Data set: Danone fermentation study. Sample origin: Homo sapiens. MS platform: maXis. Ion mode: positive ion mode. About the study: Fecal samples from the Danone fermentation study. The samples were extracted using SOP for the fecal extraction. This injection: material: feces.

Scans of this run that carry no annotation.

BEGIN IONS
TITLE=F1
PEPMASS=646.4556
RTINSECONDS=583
505.3328 26
447.3005 19
445.2855 12
438.2911 21
409.7709 13
409.2726 15
389.2542 12
380.2513 21
363.9156 16
337.1017 100
337.0651 13
325.2277 18
267.1775 37
215.1443 12
186.1228 19
157.1064 16
117.0910 26
101.0938 13
END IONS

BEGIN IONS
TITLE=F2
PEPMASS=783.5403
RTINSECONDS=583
783.5389 100
781.8849 19
781.6166 4
781.5441 16
781.1979 7
737.5037 10
679.4617 6
612.4302 6
447.2890 9
438.2848 7
389.2526 6
175.1311 5
117.0872 5
115.0712 5
101.0959 8
99.0786 5
87.0422 12
81.0289 6
END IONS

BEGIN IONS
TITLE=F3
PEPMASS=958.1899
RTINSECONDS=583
958.1893 100
956.2133 14
911.6332 13
854.5940 10
853.5801 16
796.5347 8
795.5375 11
738.5121 13
737.5055 20
735.4760 9
679.4590 22
621.4167 17
563.3720 16
505.3286 11
447.2955 8
389.2613 16
331.2057 8
117.0891 21
END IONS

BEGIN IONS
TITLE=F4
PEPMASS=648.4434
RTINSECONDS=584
648.4437 100
646.7921 3
646.4481 4
640.7874 2
505.3311 3
447.2911 3
438.2894 3
338.1077 5
337.1042 38
267.1788 5
247.8280 4
233.1728 2
215.1449 3
186.1230 7
175.1320 6
157.1023 2
117.0900 7
81.0286 3
END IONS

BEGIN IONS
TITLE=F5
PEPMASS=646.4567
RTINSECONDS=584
646.4603 18
621.4235 32
563.3782 18
505.3384 17
496.8271 16
467.3046 16
447.2922 36
389.2496 17
337.1038 100
305.8763 17
247.8271 24
244.1653 21
215.1452 16
186.1230 22
175.1332 15
117.0912 37
99.0772 18
81.0285 19
END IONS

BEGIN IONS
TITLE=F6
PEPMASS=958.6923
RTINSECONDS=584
958.6903 100
957.1894 17
956.7410 9
956.6905 12
956.2133 11
955.7026 12
911.6282 18
853.5894 14
796.5552 11
795.5432 16
737.4973 18
679.4656 19
621.4147 23
563.3806 17
505.3360 15
389.2514 13
175.1329 14
117.0893 21
END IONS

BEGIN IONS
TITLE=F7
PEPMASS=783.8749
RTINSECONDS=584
783.8724 100
782.2183 16
781.8887 18
781.5369 14
781.2054 7
776.8748 4
737.4999 4
621.4152 4
467.3093 8
438.2905 5
409.2752 4
389.2483 4
380.2476 6
305.8780 3
175.1334 4
157.1220 6
87.0434 9
81.0292 4
END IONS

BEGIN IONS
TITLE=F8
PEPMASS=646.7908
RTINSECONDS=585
646.7866 32
621.4138 35
505.3350 33
447.2894 38
389.2510 26
337.1043 100
325.2196 29
273.1854 31
267.1796 47
247.8292 39
244.1647 29
233.1747 38
215.1476 26
186.1210 33
175.1315 43
117.0893 64
99.0805 30
81.0297 26
END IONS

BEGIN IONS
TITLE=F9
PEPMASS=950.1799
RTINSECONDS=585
947.1496 53
946.6520 68
946.1455 100
945.6498 45
737.4991 25
447.2933 29
389.2643 26
302.2068 39
273.1858 27
244.1656 48
233.1733 26
215.1432 31
175.1304 63
117.0888 55
101.0951 28
99.0794 26
87.0418 25
81.0292 32
END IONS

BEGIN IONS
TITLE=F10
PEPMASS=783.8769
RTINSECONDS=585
783.8737 100
782.2216 15
781.8807 14
781.5389 13
781.2100 6
780.5651 4
780.2167 3
737.5021 5
621.4132 3
525.3530 3
447.2932 4
438.2875 6
429.2848 3
389.2533 5
363.9110 4
99.0787 7
87.0414 6
81.0313 5
END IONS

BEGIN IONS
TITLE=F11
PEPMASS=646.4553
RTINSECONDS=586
646.4565 55
621.4084 48
563.3777 45
525.3495 36
505.3335 49
467.3084 39
447.2937 46
337.1039 100
305.8705 42
267.1791 70
247.8304 96
244.1663 36
233.1756 53
215.1446 39
186.1240 63
175.1320 44
157.1203 38
117.0896 69
END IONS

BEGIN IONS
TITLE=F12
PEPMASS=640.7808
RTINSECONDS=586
638.4301 100
638.0974 67
621.4092 51
505.3457 45
447.2907 90
438.2888 74
389.2520 59
380.2452 43
337.1041 42
313.1989 51
302.2080 56
273.1870 45
247.8302 82
215.1456 50
186.1248 43
175.1335 71
117.0895 92
81.0292 68
END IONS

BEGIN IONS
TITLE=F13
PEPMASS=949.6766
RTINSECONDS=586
947.1491 30
946.6491 57
946.1472 91
945.6458 100
853.5899 23
795.5493 25
737.5043 29
679.4642 27
621.4206 22
331.2247 25
273.1894 27
244.1675 29
233.1728 30
215.1457 24
175.1318 45
117.0889 55
101.0951 27
99.0787 29
END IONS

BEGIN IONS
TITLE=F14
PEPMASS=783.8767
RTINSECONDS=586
783.8735 100
782.2242 19
781.8842 16
781.5400 9
781.2176 5
780.5682 4
679.4625 5
525.8505 5
525.3516 4
505.3310 4
496.3286 3
467.3051 5
447.2915 4
438.2913 4
305.8705 4
117.0910 8
99.0795 4
87.0414 5
END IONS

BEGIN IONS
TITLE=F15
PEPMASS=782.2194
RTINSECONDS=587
782.2228 100
780.5613 30
780.2253 26
779.5264 27
737.5054 29
679.4626 31
621.4179 21
612.9207 19
496.3326 21
467.3056 37
447.2924 26
438.7877 20
438.2904 22
302.2113 23
175.1313 23
117.0906 32
99.0772 29
87.0428 43
END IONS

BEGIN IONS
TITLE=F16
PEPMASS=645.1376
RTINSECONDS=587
621.4211 99
563.3740 91
525.3514 59
505.3309 80
467.3084 45
447.2938 100
409.2649 77
389.2511 55
380.2426 45
331.2101 50
273.1869 52
267.1760 60
248.1628 54
247.8327 54
244.1666 58
186.1234 71
157.1211 46
117.0911 91
END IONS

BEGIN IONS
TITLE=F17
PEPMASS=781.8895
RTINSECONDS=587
781.8861 100
780.2370 31
779.5759 29
779.5159 48
737.4974 54
679.4562 36
621.4141 31
563.3742 34
525.8536 32
505.3442 32
447.3112 36
438.2931 34
305.8709 27
244.1660 28
159.1317 29
117.0896 33
99.0798 48
87.0420 30
END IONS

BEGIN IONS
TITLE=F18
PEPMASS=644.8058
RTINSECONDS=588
621.4143 94
563.3793 63
505.3358 74
496.3279 45
467.3141 73
448.2944 43
447.2935 100
438.2905 74
389.2531 79
306.2050 44
305.8730 63
248.1653 49
247.8312 62
215.1430 50
186.1232 66
175.1308 49
117.0895 81
99.0789 47
END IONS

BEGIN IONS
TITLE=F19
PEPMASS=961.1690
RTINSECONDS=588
961.1693 100
959.1940 9
958.6901 15
958.1888 16
957.6721 1
911.6247 1
853.5891 2
796.5518 1
795.5446 2
737.5020 2
679.4609 3
621.4188 2
563.3770 2
505.3344 2
447.2926 2
389.2521 1
117.0903 1
99.0786 1
END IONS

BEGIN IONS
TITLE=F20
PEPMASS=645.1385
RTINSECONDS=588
622.4232 45
621.4186 60
563.3767 85
447.2950 100
389.2522 78
325.2186 45
313.1989 50
305.8723 54
273.1861 61
267.1738 47
247.8291 48
215.1447 55
186.1245 57
175.1328 60
157.1214 45
117.0892 67
99.0796 56
81.0300 59
END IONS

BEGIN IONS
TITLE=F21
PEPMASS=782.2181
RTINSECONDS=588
782.2249 100
780.5281 23
779.5015 23
737.5012 27
679.4684 23
621.4221 27
583.3945 28
505.3319 28
496.3288 41
467.3149 29
447.2953 31
389.2517 23
363.9146 28
233.1761 25
157.1210 39
117.0888 31
87.0421 39
81.0313 24
END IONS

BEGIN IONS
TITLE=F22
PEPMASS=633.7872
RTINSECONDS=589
631.4875 43
631.3863 38
505.3331 38
389.2508 26
319.1891 70
244.1648 27
233.1749 40
215.1514 50
195.1484 27
175.1337 37
166.1261 38
157.1223 36
137.1040 41
117.0898 74
108.0854 100
99.0792 32
87.0423 45
81.0288 28
END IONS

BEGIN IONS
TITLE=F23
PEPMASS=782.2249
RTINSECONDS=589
782.2207 100
780.2325 28
779.5184 14
737.4995 19
679.4700 16
467.3085 19
447.2897 13
438.2937 22
389.2536 15
363.9169 15
325.2213 16
233.1755 12
186.1254 19
175.1322 16
157.1209 14
117.0898 18
101.0935 12
99.0788 17
END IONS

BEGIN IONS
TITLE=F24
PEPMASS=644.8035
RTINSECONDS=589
621.4175 100
563.3763 67
505.3374 65
496.3311 48
467.3098 51
447.2898 72
438.2909 54
409.2663 82
389.2487 84
305.8708 78
273.1890 64
267.1762 68
248.1653 49
247.8285 83
244.1657 74
186.1235 57
175.1318 56
117.0899 85
END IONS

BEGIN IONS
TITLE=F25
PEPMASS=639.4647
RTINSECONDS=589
563.3764 57
505.3342 66
467.3074 61
447.2884 69
438.2857 66
409.2674 88
389.2509 85
331.2254 47
302.2084 58
267.1745 58
248.1646 69
247.8282 95
244.1664 56
233.1769 54
215.1422 49
175.1309 77
117.0890 100
81.0294 65
END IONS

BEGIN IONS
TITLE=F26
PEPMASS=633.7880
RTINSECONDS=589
631.4918 78
563.3770 33
505.3322 40
447.2939 50
389.2516 30
320.1893 28
319.1876 63
233.1729 61
215.1496 58
186.1246 32
175.1315 75
166.1299 62
157.1187 28
137.1047 30
117.0898 93
108.0858 100
87.0421 50
81.0287 37
END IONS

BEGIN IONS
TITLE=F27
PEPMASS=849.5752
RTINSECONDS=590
849.5738 100
847.5975 18
847.1002 23
846.6622 5
846.5756 7
846.0875 10
845.5840 15
845.0766 9
827.5735 6
827.0563 6
826.5683 8
808.0017 9
798.0561 5
783.8761 5
337.1042 7
244.1703 4
157.1204 6
99.0793 4
END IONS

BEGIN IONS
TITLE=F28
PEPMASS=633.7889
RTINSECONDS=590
631.4894 78
631.4014 37
621.4219 22
563.3751 34
389.2523 26
319.1913 72
273.1887 22
233.1721 48
215.1524 44
206.1402 30
166.1282 28
157.1226 21
137.1029 30
117.0904 100
115.0738 38
108.0858 63
101.0943 30
99.0806 32
END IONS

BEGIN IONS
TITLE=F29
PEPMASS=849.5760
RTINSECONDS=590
849.5785 100
847.5941 24
847.2417 9
847.1089 18
846.5901 8
846.0930 15
845.5908 8
845.0910 9
827.5934 7
827.0739 8
809.0430 6
798.0491 8
261.1657 6
235.1647 9
215.1619 6
157.1221 18
99.0790 9
87.0427 9
END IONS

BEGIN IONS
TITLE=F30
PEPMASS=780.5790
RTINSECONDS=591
776.6058 48
737.5026 76
679.4581 51
583.3906 60
525.3538 60
505.3386 57
496.8239 55
496.3289 77
467.8087 54
467.3123 73
447.2968 65
438.2873 86
409.2656 85
389.2477 52
186.1231 50
175.1310 49
117.0891 100
99.0796 74
END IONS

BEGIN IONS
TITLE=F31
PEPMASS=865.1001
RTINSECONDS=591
865.1008 100
863.5821 35
863.1296 25
863.0859 11
862.6177 28
862.5398 9
862.1266 22
861.5789 15
861.2385 15
860.9350 9
648.1029 9
592.4318 9
264.1856 12
255.2312 25
235.1587 9
186.1236 11
117.0913 15
87.0433 12
END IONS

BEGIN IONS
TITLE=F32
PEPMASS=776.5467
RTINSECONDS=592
737.5033 90
679.4613 71
621.4202 50
554.3688 63
525.3365 49
496.3488 56
467.3097 66
438.2887 67
409.2732 74
389.2469 70
380.2466 57
362.2636 47
175.1307 92
157.1207 59
117.0908 100
101.0956 46
99.0797 57
81.0301 54
END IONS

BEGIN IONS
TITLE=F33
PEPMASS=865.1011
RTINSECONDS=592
865.1000 100
863.5778 13
863.5397 11
863.1163 8
862.6291 22
862.1110 9
861.2552 9
860.9456 7
860.9049 10
786.5464 8
337.1065 8
302.2141 8
255.2335 11
233.1768 7
175.1328 9
157.1249 14
118.0921 7
117.0895 9
END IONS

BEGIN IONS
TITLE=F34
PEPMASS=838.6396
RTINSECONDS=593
838.6360 100
835.6217 6
835.5824 8
784.8673 4
784.5356 8
784.2052 15
783.8810 34
783.5314 19
554.3739 6
467.8096 5
380.2492 5
186.1246 4
175.1306 5
157.1241 5
117.0893 9
115.0766 5
99.0789 4
87.0435 5
END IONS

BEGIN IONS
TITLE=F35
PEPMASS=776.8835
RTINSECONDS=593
737.4981 81
679.4562 64
563.3812 89
554.3718 93
525.3525 91
496.3347 82
467.3111 83
447.2931 99
438.2839 99
389.2488 71
380.2441 64
267.1756 66
233.1761 64
186.1211 68
175.1308 63
157.1226 73
117.0907 100
99.0799 87
END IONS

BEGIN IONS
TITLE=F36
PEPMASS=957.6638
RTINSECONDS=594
957.6656 100
955.7007 29
937.6304 20
937.1424 42
911.6263 22
853.5807 31
795.5423 34
738.5018 26
737.5062 39
680.4669 19
679.4562 54
621.4213 55
563.3774 47
505.3378 26
447.2939 36
389.2502 31
117.0909 37
87.0430 36
END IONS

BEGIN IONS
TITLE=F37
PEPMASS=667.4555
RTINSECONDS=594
667.4551 100
665.4584 8
665.1224 5
664.4733 7
648.7620 9
648.4478 8
648.1014 9
409.2736 8
389.2612 7
366.1300 6
365.1298 6
285.8589 5
273.1880 5
247.8320 8
175.1336 5
117.0902 11
99.0827 5
87.0438 4
END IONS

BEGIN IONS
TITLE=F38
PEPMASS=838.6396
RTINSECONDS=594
838.6365 100
836.5795 9
836.0833 12
795.5340 7
784.5424 6
784.2050 21
783.8768 36
783.5371 25
782.5632 6
679.4709 6
612.4160 8
554.3725 6
467.3111 8
447.2959 6
438.2892 9
233.1708 7
157.1238 6
87.0448 7
END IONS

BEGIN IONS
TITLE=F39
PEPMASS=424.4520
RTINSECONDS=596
424.4521 100
422.2380 2
389.8155 2
367.1944 2
365.1313 2
359.7534 1
349.1707 2
339.1237 1
337.1061 3
256.2664 3
228.2297 3
200.2011 7
180.9872 2
173.1770 2
172.1664 2
163.0722 1
138.1018 2
85.1043 2
END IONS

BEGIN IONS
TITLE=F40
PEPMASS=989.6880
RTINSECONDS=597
989.6906 100
987.7134 22
987.2060 18
986.7012 6
986.2008 7
985.7547 2
853.5901 2
795.5425 3
737.5042 4
679.4625 2
621.4196 3
619.4011 2
563.4025 2
563.3749 3
447.2884 2
389.2504 2
175.1307 2
157.1228 2
END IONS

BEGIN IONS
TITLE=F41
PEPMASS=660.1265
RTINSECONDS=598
658.1113 53
657.7747 100
657.4365 100
563.3747 21
467.3082 19
438.2951 25
389.2568 24
380.2496 25
267.1783 31
247.1566 20
244.1671 33
233.1775 26
215.1428 27
175.1326 33
117.0893 42
115.0734 22
99.0798 39
81.0280 21
END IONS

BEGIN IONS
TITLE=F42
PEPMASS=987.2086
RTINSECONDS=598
987.2111 100
985.2188 13
984.7484 15
969.6752 12
911.6215 17
853.5924 20
796.5389 12
795.5499 24
793.5413 14
737.4999 29
679.4709 32
505.3350 22
447.2887 17
389.2545 14
387.2334 15
233.1750 21
157.1221 13
117.0898 30
END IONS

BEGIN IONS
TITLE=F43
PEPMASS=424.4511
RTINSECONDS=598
424.4501 100
422.2354 6
422.2029 4
377.3267 3
371.1569 3
366.1446 4
365.1416 8
342.2654 3
276.1415 3
254.9993 4
200.2017 3
190.9020 3
180.9730 4
172.1651 4
171.0028 3
152.9860 3
142.1205 3
134.9837 4
END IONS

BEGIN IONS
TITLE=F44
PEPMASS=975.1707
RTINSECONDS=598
975.1716 100
973.1892 11
972.6829 18
972.1797 13
951.6581 8
911.6474 9
838.6373 8
737.5062 10
679.4678 12
505.3370 8
273.1908 8
244.1683 10
186.1285 8
157.1188 10
117.0898 13
101.0941 9
99.0788 11
87.0441 9
END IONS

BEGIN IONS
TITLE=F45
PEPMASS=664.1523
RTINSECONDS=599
660.4601 60
621.4180 98
563.3730 59
505.3339 61
496.3322 73
467.3109 75
447.2948 75
438.2883 74
389.2540 64
380.2460 72
325.2201 72
305.8714 61
267.1774 66
244.1675 72
233.1713 94
117.0899 100
99.0786 72
81.0302 93
END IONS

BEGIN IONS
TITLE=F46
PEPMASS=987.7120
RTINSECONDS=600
987.7111 100
986.1897 13
985.7366 7
985.2379 9
984.7258 10
969.6714 6
911.6378 8
854.5836 6
853.5856 11
795.5408 10
737.4982 15
679.4547 9
621.4210 13
563.3752 7
389.2586 7
175.1304 8
117.0906 12
87.0422 10
END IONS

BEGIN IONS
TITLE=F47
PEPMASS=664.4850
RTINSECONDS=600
621.4206 67
563.3759 76
505.3326 70
496.3297 44
467.3127 45
447.2920 100
438.2923 70
409.2656 43
389.2516 60
273.1859 48
267.1766 77
247.8326 58
215.1462 49
175.1337 68
157.1216 42
117.0893 91
99.0804 46
81.0299 70
END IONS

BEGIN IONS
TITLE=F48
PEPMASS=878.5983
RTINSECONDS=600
878.6033 100
876.6910 7
876.6161 27
876.1230 20
875.9241 7
875.6197 10
875.5790 5
875.1143 7
874.6033 18
856.5952 10
856.0901 10
855.5909 9
783.8802 8
642.4480 5
563.3729 5
380.2530 5
365.1418 6
157.1031 5
END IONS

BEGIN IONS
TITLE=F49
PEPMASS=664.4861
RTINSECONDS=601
621.4219 63
505.3326 48
496.3330 45
447.2924 58
438.2882 43
409.2646 40
325.2172 40
273.1865 48
267.1767 64
248.1637 42
247.8283 68
244.1667 48
215.1445 47
186.1237 69
175.1325 63
117.0904 100
99.0797 66
81.0298 54
END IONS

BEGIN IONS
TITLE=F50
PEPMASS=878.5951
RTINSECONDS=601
878.5994 100
876.6975 10
876.5981 19
876.1139 13
875.6067 9
874.6031 13
874.1090 11
856.5961 13
856.0891 8
855.5923 14
827.5532 6
827.0637 6
796.5496 7
783.5185 6
554.8742 6
496.3322 8
117.0913 7
87.0444 8
END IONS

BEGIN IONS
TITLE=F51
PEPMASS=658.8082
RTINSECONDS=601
621.4296 69
563.3742 58
525.3552 56
505.3298 65
467.3091 100
447.2952 86
438.2856 63
409.2626 79
389.2534 81
380.2472 96
313.1994 56
273.1866 61
267.1728 74
247.8314 75
244.1705 63
175.1331 77
117.0901 80
81.0304 69
END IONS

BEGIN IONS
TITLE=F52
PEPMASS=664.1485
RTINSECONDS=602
621.4190 100
563.3772 78
505.3338 94
467.3100 85
447.2936 91
438.2871 58
409.2673 52
389.2488 86
305.8732 62
286.8613 71
273.1867 52
267.1758 71
247.8319 75
215.1443 57
186.1252 78
175.1323 62
117.0899 93
99.0791 54
END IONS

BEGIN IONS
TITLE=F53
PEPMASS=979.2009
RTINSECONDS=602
976.1624 37
975.6736 99
975.1667 88
974.6566 34
853.5840 33
795.5493 51
737.4966 56
679.4568 44
621.4304 38
563.3781 41
505.3497 37
447.2910 35
273.1862 49
175.1335 97
157.1221 60
157.1024 34
117.0913 100
87.0428 77
END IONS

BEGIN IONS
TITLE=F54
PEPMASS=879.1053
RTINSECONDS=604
879.1044 100
877.5858 6
877.1285 11
876.6888 8
876.6282 13
876.1276 19
875.9330 6
875.6040 8
874.6053 9
668.1194 6
667.7888 6
487.3229 6
371.2399 6
307.2613 6
217.1043 6
175.1340 6
157.1191 7
99.0787 6
END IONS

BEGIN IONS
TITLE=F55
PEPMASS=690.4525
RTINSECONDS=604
690.4519 10
688.0916 7
687.9781 8
687.8057 16
687.4765 25
687.4365 18
687.1185 23
686.8040 33
668.7820 18
668.4517 21
668.3903 12
668.1277 74
667.7938 100
667.4571 98
667.3629 8
667.1108 9
370.9801 7
255.2303 13
END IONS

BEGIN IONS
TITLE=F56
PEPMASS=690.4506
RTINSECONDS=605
687.8057 11
687.5203 21
687.4622 36
687.1399 42
686.7997 36
686.4642 8
668.7947 11
668.4622 40
668.1196 31
667.7922 100
667.4580 73
667.4048 14
666.7753 10
643.4331 7
409.2769 10
373.2344 8
365.1444 8
255.2360 13
END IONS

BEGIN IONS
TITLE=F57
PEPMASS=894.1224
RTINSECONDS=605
894.1264 100
892.1382 14
891.7025 17
891.6379 34
891.1460 10
890.6687 10
890.6016 11
841.9168 15
816.0612 9
807.0936 8
784.2101 8
783.8947 14
683.4790 9
487.3254 9
337.0996 8
233.1717 8
157.1233 14
87.0459 18
END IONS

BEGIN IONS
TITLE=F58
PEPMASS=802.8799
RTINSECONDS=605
802.8846 100
801.2242 25
801.0759 12
800.9023 31
800.5499 43
799.6300 12
784.6221 11
784.2055 17
783.8770 61
783.5432 40
737.4995 15
525.3557 10
487.3179 13
447.2982 12
389.2522 8
200.1193 9
185.1250 11
87.0430 9
END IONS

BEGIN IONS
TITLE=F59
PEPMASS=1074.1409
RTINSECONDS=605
1070.1168 5
992.1695 5
991.6913 17
991.1997 34
991.1293 7
991.0955 5
990.7001 63
990.5386 8
990.2990 4
990.1949 100
989.9877 4
989.8134 4
989.6871 93
989.1777 15
988.6617 22
982.8837 4
777.0499 5
677.5562 4
END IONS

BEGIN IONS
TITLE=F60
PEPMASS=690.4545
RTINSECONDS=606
688.5356 9
688.4957 12
687.8016 16
687.4766 37
687.4282 18
687.1393 46
686.8001 62
686.4575 16
668.4597 54
668.1226 63
667.7904 96
667.4570 100
493.3429 9
462.7795 9
415.9406 10
273.1872 9
177.1123 9
137.1059 9
END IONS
